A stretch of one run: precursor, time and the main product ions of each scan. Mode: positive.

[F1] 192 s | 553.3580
229.106	29
207.120	32
205.096	41
195.120	39
193.105	49
192.094	30
181.103	76
180.096	31
179.085	66
178.078	38
169.105	40
168.090	29
167.086	75
166.080	42
165.072	86
156.094	32
155.085	64
153.074	38
143.081	48
142.077	54
141.069	61
131.082	35
129.075	59
128.064	71
119.088	42
117.069	39
115.057	41
105.069	100

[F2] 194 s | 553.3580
207.117	26
205.099	24
193.099	50
192.094	33
183.116	24
182.104	31
181.100	78
180.091	27
179.087	62
178.078	35
169.099	45
167.083	59
166.075	31
165.069	82
157.100	32
156.091	38
155.083	44
153.071	36
143.086	53
142.077	58
141.069	59
133.102	27
129.068	56
128.064	72
119.083	47
117.069	25
115.054	37
105.067	100

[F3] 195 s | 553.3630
207.117	25
195.118	20
194.110	19
193.102	56
192.094	25
182.109	20
181.100	87
180.091	24
179.085	53
178.076	25
169.102	32
167.083	49
166.077	37
165.069	67
157.100	28
156.096	29
155.085	49
153.069	29
143.086	44
142.077	50
141.069	55
133.102	21
129.068	50
128.062	57
119.086	41
117.069	19
115.054	30
105.069	100

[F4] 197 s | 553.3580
207.114	28
195.118	22
193.102	56
192.094	23
181.100	81
180.094	25
179.085	53
178.076	23
169.102	33
167.083	49
166.077	29
165.072	54
157.100	25
156.094	33
155.085	46
154.078	19
153.071	27
143.086	48
142.077	40
141.069	45
133.100	23
131.085	19
129.068	50
128.062	61
119.083	36
117.069	19
115.054	26
105.069	100

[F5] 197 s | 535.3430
229.100	37
215.084	41
203.088	34
193.102	65
192.103	33
191.089	33
181.103	54
179.085	85
178.078	39
167.083	48
166.083	43
165.069	54
157.097	43
156.096	50
155.088	56
153.069	53
145.105	39
143.084	64
142.080	67
141.069	46
133.102	40
129.078	60
128.062	68
121.065	58
119.086	77
117.067	40
115.057	58
105.071	100

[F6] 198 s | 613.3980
219.112	24
207.120	34
193.099	39
192.094	22
181.105	50
180.091	28
179.087	47
171.122	23
169.105	46
167.086	24
165.069	39
157.100	41
156.091	37
155.088	36
149.100	31
145.100	26
143.086	33
142.075	42
141.074	32
133.105	23
131.089	25
129.068	25
128.064	45
121.101	54
119.083	39
117.071	29
115.054	29
105.067	100

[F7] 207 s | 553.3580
230.110	36
196.131	35
194.110	30
193.108	60
182.112	32
181.103	72
179.087	39
178.081	38
169.102	58
168.095	32
167.091	45
166.077	31
165.069	50
156.094	35
155.083	40
153.071	30
143.086	54
142.082	40
141.074	45
131.085	36
129.071	69
128.064	44
121.068	44
119.081	32
117.067	33
115.050	34
105.069	100
103.057	33

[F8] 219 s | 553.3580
207.117	26
206.109	29
205.105	28
195.118	30
193.099	56
192.088	27
182.109	27
181.103	79
179.087	46
178.076	29
169.107	34
167.083	50
166.077	40
165.069	69
157.097	27
156.091	38
155.085	50
153.071	47
143.086	50
142.075	55
141.072	53
131.087	36
129.068	57
128.059	48
121.063	31
119.086	51
115.052	37
105.069	100

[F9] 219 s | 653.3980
269.145	40
245.105	48
243.123	40
220.125	47
207.120	55
206.115	42
203.088	42
195.112	67
194.113	35
193.108	63
182.109	45
181.100	94
179.087	66
169.107	52
168.098	38
167.086	41
165.069	51
157.107	44
156.096	43
155.083	63
143.089	47
142.080	50
141.074	42
129.068	56
128.064	38
121.101	94
119.092	45
105.073	100

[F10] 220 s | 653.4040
259.123	46
258.142	46
257.130	48
256.131	48
244.126	56
243.114	60
231.120	49
230.107	79
219.124	68
218.117	53
217.099	46
207.112	51
196.128	53
193.099	87
181.105	100
180.088	51
168.090	51
167.086	67
166.075	61
157.110	53
155.090	55
153.066	51
143.086	72
131.087	62
129.071	66
128.064	49
119.083	83
105.069	86

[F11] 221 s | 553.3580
207.114	29
205.102	25
196.125	33
193.099	51
192.094	30
182.106	26
181.100	97
180.096	29
179.082	52
169.102	33
167.086	46
166.077	42
165.069	55
157.102	29
156.094	49
155.085	54
153.071	30
143.084	55
142.080	54
141.074	41
131.085	33
129.068	55
128.062	65
121.063	36
119.086	45
117.067	30
115.057	34
105.069	100

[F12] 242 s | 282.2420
251.071	5
239.089	5
237.071	5
236.111	4
226.078	8
196.111	6
180.088	7
178.092	4
169.078	7
168.087	7
167.083	6
165.003	5
157.089	7
155.085	7
154.065	5
152.066	5
141.072	9
134.098	28
128.071	8
122.948	5
120.081	5
119.068	40
118.067	41
117.058	6
115.057	15
107.065	5
106.066	100
104.038	7

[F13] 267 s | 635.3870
207.112	18
205.099	17
194.104	16
193.102	30
183.116	16
181.103	22
179.093	16
171.117	18
169.102	28
165.072	17
159.114	20
157.097	25
155.090	25
147.118	21
145.103	36
143.084	45
142.080	25
141.069	28
133.100	30
131.087	65
129.071	50
128.062	29
121.106	25
119.083	57
117.069	49
115.054	15
107.084	27
105.069	100

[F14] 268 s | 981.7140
820.509	3
819.501	8
706.352	7
705.346	33
680.336	17
679.333	100
543.299	13
518.284	5
517.278	39
405.138	21
365.103	2
347.097	8
243.082	4

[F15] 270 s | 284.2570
259.037	11
253.111	9
252.096	10
242.123	8
239.098	26
229.106	9
226.084	11
215.081	8
192.091	22
191.080	8
185.028	13
180.083	11
178.961	10
169.107	9
165.072	10
149.043	12
146.048	10
141.069	8
130.061	9
129.073	12
128.064	20
127.049	21
123.034	11
119.070	8
115.054	9
102.077	10
101.079	18
100.073	100

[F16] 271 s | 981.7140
821.488	12
819.501	29
706.363	15
705.341	48
680.325	40
679.317	100
544.287	30
543.299	46
519.300	12
518.279	27
517.274	91
406.132	21
405.130	84
365.107	21
347.104	46
259.080	12
243.085	46
219.060	15
203.053	12
185.050	11
161.131	13
133.109	13
131.085	11
127.036	26
119.092	16
106.078	12
105.069	14
101.019	13

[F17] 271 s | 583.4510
219.121	17
218.104	16
207.117	24
206.109	16
194.110	18
193.102	27
181.105	20
179.085	37
169.102	33
167.086	25
165.066	21
157.100	36
156.091	29
155.085	31
145.100	32
144.094	16
143.084	65
142.077	59
141.072	37
133.100	17
131.085	32
130.077	24
129.071	38
128.062	47
119.083	75
117.067	24
115.052	21
105.069	100

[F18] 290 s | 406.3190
362.111	11
308.153	9
295.091	28
280.065	10
263.173	11
246.141	17
244.030	8
233.125	9
206.103	9
200.142	13
196.133	11
183.041	11
181.067	11
170.117	10
149.020	9
145.105	9
142.075	12
135.100	9
131.078	8
129.066	14
128.059	13
121.023	8
112.085	13
110.058	100
108.083	11
107.075	14
105.073	13
104.059	14

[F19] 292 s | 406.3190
317.296	16
306.124	14
279.145	14
276.056	12
263.110	11
253.094	11
236.133	18
233.134	10
214.125	14
197.120	15
185.076	12
184.086	12
171.117	15
170.096	10
162.096	13
143.089	11
141.072	20
135.116	10
133.098	11
130.082	11
128.062	12
124.078	14
122.108	19
119.081	11
111.071	14
110.060	100
107.086	20
105.077	10

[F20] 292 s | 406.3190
386.355	5
330.129	7
292.209	12
278.178	6
268.102	10
267.051	7
220.015	6
210.111	8
209.113	6
181.094	5
173.136	8
172.111	6
159.112	6
155.068	7
153.076	5
151.053	6
142.072	7
135.085	6
131.078	8
129.872	5
129.064	5
127.079	8
124.078	8
121.104	5
111.060	12
110.060	100
105.069	10
101.058	10

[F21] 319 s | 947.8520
927.631	30
866.180	21
830.532	22
639.470	21
612.098	30
450.903	23
277.929	21
223.152	23
219.970	26
195.112	26
171.114	27
161.136	31
159.112	49
157.102	26
145.105	37
143.079	28
142.080	26
141.064	27
131.082	100
129.068	30
123.109	28
119.083	55
117.069	55
116.057	21
115.063	32
109.109	20
107.084	23
105.071	79

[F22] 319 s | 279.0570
201.041	7
184.044	15
183.041	21
181.023	11
173.052	7
171.039	21
170.024	28
169.017	6
157.023	16
154.075	9
153.066	51
152.063	100
151.048	20
150.044	8
145.021	6
144.020	6
141.064	8
134.096	8
133.022	31
129.066	25
128.062	57
127.059	21
116.055	8
115.052	21
108.009	6
107.001	22
105.033	12
103.053	5

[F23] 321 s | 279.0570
184.047	7
183.030	28
181.020	7
173.052	12
172.050	7
171.042	22
170.029	30
157.018	18
156.096	8
154.075	14
153.064	49
152.063	100
151.058	11
145.019	12
141.077	8
139.052	17
133.022	38
129.064	14
128.059	49
127.052	12
122.993	8
121.018	6
116.066	8
115.054	26
108.013	10
107.007	22
106.066	15
102.048	11

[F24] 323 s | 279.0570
192.100	9
188.046	7
184.030	8
183.041	51
171.037	23
170.032	44
157.023	31
155.078	8
154.075	18
153.061	58
152.060	100
151.053	14
147.039	8
145.024	10
141.074	27
139.050	10
134.017	9
133.022	27
132.068	8
129.068	15
128.066	74
127.054	28
125.010	14
124.005	7
122.996	9
115.052	33
107.007	38
106.066	8

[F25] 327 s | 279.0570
273.225	9
184.039	15
183.038	17
181.020	10
173.044	8
171.037	26
170.029	33
157.023	18
155.080	10
153.071	83
152.058	100
151.053	23
150.046	13
145.019	13
142.075	10
141.064	13
139.052	18
134.103	10
133.020	54
129.068	27
128.059	77
127.059	30
126.048	14
122.998	9
116.057	17
115.061	32
107.005	23
106.068	9

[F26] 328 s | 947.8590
692.499	18
645.475	13
385.282	16
343.227	14
313.275	16
275.214	17
239.234	12
233.078	12
169.097	18
159.122	18
157.097	22
155.088	24
147.113	28
145.103	27
135.119	12
133.102	14
131.085	100
129.078	20
121.101	16
119.086	63
118.072	17
117.071	46
116.066	13
115.057	20
111.116	16
109.096	32
107.086	26
105.069	40

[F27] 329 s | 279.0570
275.265	11
183.041	42
181.028	13
172.039	14
171.034	39
170.027	63
157.020	34
154.078	32
153.071	84
152.060	75
151.050	15
146.031	10
145.019	24
144.010	10
142.080	14
141.067	19
140.060	21
139.057	30
134.024	10
133.020	31
130.079	9
129.066	27
128.062	100
127.054	37
126.048	19
116.064	13
115.052	41
107.010	21

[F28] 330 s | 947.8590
645.486	19
619.470	21
527.962	23
313.267	43
298.185	21
284.828	24
243.960	24
243.114	29
201.166	17
173.130	29
172.125	18
167.139	22
159.112	41
145.100	41
144.096	29
143.084	54
133.102	24
131.082	100
130.079	20
129.071	35
128.062	32
121.110	23
120.090	20
119.083	51
117.071	87
109.096	35
107.084	45
105.071	77

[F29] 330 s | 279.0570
217.036	8
201.055	8
183.035	44
173.055	13
171.039	35
170.029	36
157.028	16
154.081	15
153.069	60
152.060	100
151.050	16
145.029	15
141.067	13
139.059	21
133.020	36
131.005	9
129.071	47
128.057	85
127.054	28
125.010	9
123.002	7
121.023	9
119.007	7
116.057	15
115.059	17
107.003	36
106.061	13
102.052	10

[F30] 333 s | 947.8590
812.598	20
645.481	27
624.522	20
620.505	25
597.511	25
367.300	24
314.289	20
313.282	42
239.234	26
201.166	27
199.145	20
191.035	22
169.102	41
159.109	28
157.102	25
145.098	42
143.086	20
133.102	44
131.085	96
130.075	39
129.078	33
121.099	23
119.088	95
117.067	77
115.059	30
109.100	43
107.088	49
105.067	100

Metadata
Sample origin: Gambierdiscus balechii
Method: DDA UPLC-HRMS/MS
Material: dinoflagellate cell extract
Strain: Gtox112513
Dataset: Global mass spectrometric analysis reveals chemical diversity of secondary metabolites and 44-methylgambierone production in Philippine Gambierdiscus strains
Repository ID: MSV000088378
